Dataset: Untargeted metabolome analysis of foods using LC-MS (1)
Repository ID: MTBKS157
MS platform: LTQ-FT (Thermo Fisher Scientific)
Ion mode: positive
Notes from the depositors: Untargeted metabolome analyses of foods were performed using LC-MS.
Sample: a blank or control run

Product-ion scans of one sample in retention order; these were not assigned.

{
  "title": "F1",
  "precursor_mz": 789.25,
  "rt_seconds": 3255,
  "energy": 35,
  "data": [[244.39,100],[327.17,41],[570.14,38]]
}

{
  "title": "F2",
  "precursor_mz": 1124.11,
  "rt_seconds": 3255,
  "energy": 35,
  "data": [[879.97,9],[891.03,38],[991.96,19],[1106.02,100]]
}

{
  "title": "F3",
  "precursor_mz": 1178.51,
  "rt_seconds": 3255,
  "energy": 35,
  "data": [[431.62,73],[1018.19,52],[1044.99,100]]
}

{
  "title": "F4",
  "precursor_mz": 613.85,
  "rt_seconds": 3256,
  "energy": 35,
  "data": [[367.12,36],[399.11,51],[480.16,57],[522.45,45],[553.77,100]]
}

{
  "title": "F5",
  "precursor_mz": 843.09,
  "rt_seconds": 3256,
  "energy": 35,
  "data": [[487.69,47],[743.56,71],[806.76,77],[822.46,100]]
}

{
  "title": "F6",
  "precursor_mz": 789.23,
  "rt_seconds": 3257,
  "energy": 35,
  "data": [[503.49,80],[743.03,100],[775.53,91]]
}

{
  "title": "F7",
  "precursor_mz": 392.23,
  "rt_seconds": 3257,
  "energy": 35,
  "data": [[149.20,36],[149.91,24],[168.09,43],[180.64,15],[185.16,22],[211.37,16],[260.71,50],[279.22,22],[280.01,100],[290.72,22],[315.14,11],[329.21,38],[343.17,17],[374.20,76],[375.00,50],[382.83,89]]
}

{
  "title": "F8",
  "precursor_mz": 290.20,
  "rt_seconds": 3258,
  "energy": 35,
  "data": [[113.09,23],[121.00,12],[139.22,12],[150.05,13],[183.31,19],[213.14,10],[216.20,30],[219.44,6],[226.48,30],[235.22,9],[237.38,11],[262.53,25],[272.42,100],[273.23,54]]
}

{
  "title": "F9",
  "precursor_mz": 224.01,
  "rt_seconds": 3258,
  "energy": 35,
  "data": [[177.23,3],[180.10,5],[182.87,100],[207.07,65]]
}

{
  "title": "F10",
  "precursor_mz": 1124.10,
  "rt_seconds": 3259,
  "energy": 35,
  "data": [[347.75,62],[1042.75,100]]
}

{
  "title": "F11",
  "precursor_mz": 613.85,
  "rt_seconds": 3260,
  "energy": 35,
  "data": [[477.40,100],[597.43,82]]
}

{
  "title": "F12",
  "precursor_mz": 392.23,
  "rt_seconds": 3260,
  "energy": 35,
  "data": [[123.54,75],[149.07,40],[168.26,100],[203.29,50],[260.42,92],[296.18,85],[356.90,100]]
}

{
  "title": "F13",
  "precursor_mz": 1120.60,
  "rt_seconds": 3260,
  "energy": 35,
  "data": [[322.95,19],[735.29,30],[1001.04,100]]
}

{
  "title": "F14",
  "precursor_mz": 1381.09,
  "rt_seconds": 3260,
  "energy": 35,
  "data": [[451.13,65],[1221.73,100]]
}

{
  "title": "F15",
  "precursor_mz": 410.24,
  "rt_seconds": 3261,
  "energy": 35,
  "data": [[393.38,100]]
}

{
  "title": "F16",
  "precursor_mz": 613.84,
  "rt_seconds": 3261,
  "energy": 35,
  "data": [[367.28,97],[501.29,100]]
}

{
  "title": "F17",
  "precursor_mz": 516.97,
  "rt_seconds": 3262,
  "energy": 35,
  "data": [[176.30,97],[203.75,82],[223.06,100]]
}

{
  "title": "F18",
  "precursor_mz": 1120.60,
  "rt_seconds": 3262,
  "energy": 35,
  "data": [[598.24,100]]
}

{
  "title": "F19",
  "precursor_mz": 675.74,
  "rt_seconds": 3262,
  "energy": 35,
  "data": [[241.69,14],[411.51,6],[471.18,34],[601.48,22],[637.09,100]]
}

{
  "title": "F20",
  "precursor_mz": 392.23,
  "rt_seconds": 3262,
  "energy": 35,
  "data": [[143.10,11],[148.85,52],[159.05,16],[166.94,25],[184.92,9],[205.30,11],[240.90,23],[255.41,21],[260.33,39],[261.25,23],[261.98,9],[275.10,21],[278.97,76],[279.85,100],[281.22,14],[304.10,11],[343.24,29],[357.15,27],[374.33,78],[374.98,27]]
}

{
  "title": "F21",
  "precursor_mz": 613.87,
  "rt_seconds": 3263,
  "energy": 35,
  "data": [[378.90,90],[596.27,100]]
}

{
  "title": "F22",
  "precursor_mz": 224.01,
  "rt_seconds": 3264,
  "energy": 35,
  "data": [[121.11,7],[164.75,9],[177.81,7],[182.97,100],[200.70,13],[207.04,47]]
}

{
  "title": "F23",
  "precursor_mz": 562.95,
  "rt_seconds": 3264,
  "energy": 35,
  "data": [[461.14,35],[509.53,100],[513.18,43],[525.57,86],[527.26,95],[540.84,24]]
}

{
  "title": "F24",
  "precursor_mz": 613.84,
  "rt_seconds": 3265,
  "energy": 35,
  "data": [[269.77,42],[421.17,28],[511.96,65],[596.52,100]]
}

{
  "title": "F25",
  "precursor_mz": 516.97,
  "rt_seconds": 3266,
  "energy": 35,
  "data": [[183.23,54],[419.20,31],[472.45,12],[499.29,100],[503.30,18]]
}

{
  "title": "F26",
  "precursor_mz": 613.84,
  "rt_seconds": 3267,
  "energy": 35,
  "data": [[522.18,100],[567.92,88]]
}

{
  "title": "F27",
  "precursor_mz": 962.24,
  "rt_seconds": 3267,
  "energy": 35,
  "data": [[395.22,100]]
}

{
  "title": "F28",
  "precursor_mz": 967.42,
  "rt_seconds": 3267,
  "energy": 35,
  "data": [[619.99,94],[925.46,45],[926.25,100]]
}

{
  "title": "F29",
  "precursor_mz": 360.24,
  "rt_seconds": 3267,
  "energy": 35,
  "data": [[268.86,56],[275.15,47],[307.22,29],[311.03,99],[319.09,100],[324.82,58],[342.83,47]]
}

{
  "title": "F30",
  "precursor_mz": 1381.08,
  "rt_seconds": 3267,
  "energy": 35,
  "data": [[402.59,39],[462.09,100],[586.81,71],[591.61,63],[660.65,19],[1082.53,48]]
}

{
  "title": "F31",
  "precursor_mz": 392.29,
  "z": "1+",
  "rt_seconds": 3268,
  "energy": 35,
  "data": [[147.20,75],[149.00,42],[167.17,23],[261.58,12],[279.09,16],[280.05,100],[374.11,35]]
}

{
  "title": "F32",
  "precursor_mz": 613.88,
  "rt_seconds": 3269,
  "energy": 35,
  "data": [[372.41,86],[441.28,91],[559.16,72],[597.49,100]]
}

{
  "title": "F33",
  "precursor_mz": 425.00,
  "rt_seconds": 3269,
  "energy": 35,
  "data": [[150.89,20],[209.10,9],[269.35,9],[282.24,8],[322.93,11],[324.29,22],[331.30,15],[336.71,72],[377.91,34],[379.03,8],[389.14,21],[397.34,20],[401.95,7],[406.26,41],[407.31,100],[408.39,8],[415.90,41],[424.87,17]]
}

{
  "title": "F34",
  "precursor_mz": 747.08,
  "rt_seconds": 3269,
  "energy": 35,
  "data": [[387.05,100],[503.98,17],[597.33,12]]
}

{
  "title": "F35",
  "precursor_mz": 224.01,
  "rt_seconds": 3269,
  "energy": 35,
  "data": [[182.98,100],[189.04,2],[200.89,20],[206.35,10],[206.99,40],[216.03,2]]
}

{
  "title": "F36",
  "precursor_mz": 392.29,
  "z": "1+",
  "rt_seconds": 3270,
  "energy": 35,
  "data": [[149.01,83],[155.21,43],[166.83,99],[167.81,55],[178.00,25],[179.10,24],[247.25,19],[261.62,91],[280.10,28],[343.37,92],[353.26,100],[364.44,38]]
}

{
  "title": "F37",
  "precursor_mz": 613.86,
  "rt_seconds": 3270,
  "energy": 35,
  "data": [[195.20,44],[339.23,70],[497.21,100],[572.45,40],[594.99,63]]
}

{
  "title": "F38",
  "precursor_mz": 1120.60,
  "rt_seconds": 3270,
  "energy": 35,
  "data": [[835.79,73],[888.54,45],[895.70,85],[912.34,97],[1095.49,100]]
}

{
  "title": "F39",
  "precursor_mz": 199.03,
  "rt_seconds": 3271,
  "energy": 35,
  "data": [[81.07,41],[82.65,21],[84.20,21],[100.09,25],[109.12,46],[111.07,38],[121.02,10],[124.90,18],[126.11,27],[140.12,27],[158.01,76],[181.20,100]]
}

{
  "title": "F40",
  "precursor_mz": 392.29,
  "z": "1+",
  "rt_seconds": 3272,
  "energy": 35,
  "data": [[149.06,76],[149.92,56],[166.88,19],[187.02,11],[193.17,4],[217.15,18],[261.39,63],[262.01,11],[271.28,28],[279.16,22],[280.08,100],[324.86,24],[343.67,30],[356.79,9],[368.85,44]]
}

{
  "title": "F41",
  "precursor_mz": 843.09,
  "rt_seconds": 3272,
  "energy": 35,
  "data": [[227.54,100],[430.56,18],[464.49,48],[615.89,23],[657.86,14],[779.11,40],[783.43,13],[825.30,44],[838.72,38]]
}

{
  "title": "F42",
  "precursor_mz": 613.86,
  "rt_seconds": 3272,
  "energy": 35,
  "data": [[542.33,100],[573.42,28]]
}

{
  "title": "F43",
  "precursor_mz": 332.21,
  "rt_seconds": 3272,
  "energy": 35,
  "data": [[123.80,72],[291.84,35],[297.20,100],[315.06,100]]
}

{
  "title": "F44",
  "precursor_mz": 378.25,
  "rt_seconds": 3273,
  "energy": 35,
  "data": [[113.14,15],[144.68,47],[184.90,22],[216.93,24],[281.22,29],[289.46,22],[342.49,18],[361.16,100]]
}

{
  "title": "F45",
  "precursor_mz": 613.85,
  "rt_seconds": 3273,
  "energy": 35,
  "data": [[316.73,28],[568.12,69],[595.26,100]]
}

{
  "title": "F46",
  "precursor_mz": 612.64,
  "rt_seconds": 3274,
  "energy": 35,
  "data": [[555.38,100]]
}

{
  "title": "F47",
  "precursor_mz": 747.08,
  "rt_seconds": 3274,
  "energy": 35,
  "data": [[655.18,57],[706.62,100]]
}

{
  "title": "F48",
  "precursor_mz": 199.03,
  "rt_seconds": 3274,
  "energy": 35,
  "data": [[62.21,16],[84.23,40],[85.99,25],[125.88,45],[136.92,65],[157.74,36],[181.01,100]]
}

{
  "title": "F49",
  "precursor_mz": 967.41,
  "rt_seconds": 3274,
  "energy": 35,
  "data": [[560.38,77],[919.45,12],[944.28,100],[958.61,43]]
}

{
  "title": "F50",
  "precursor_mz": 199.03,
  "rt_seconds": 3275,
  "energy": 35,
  "data": [[81.21,35],[82.79,15],[83.98,43],[97.03,23],[110.79,49],[121.91,11],[123.27,38],[139.15,43],[158.01,100],[162.96,72],[171.13,18],[180.08,55],[181.03,96]]
}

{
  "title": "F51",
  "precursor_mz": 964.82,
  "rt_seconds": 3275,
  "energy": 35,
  "data": [[946.51,100]]
}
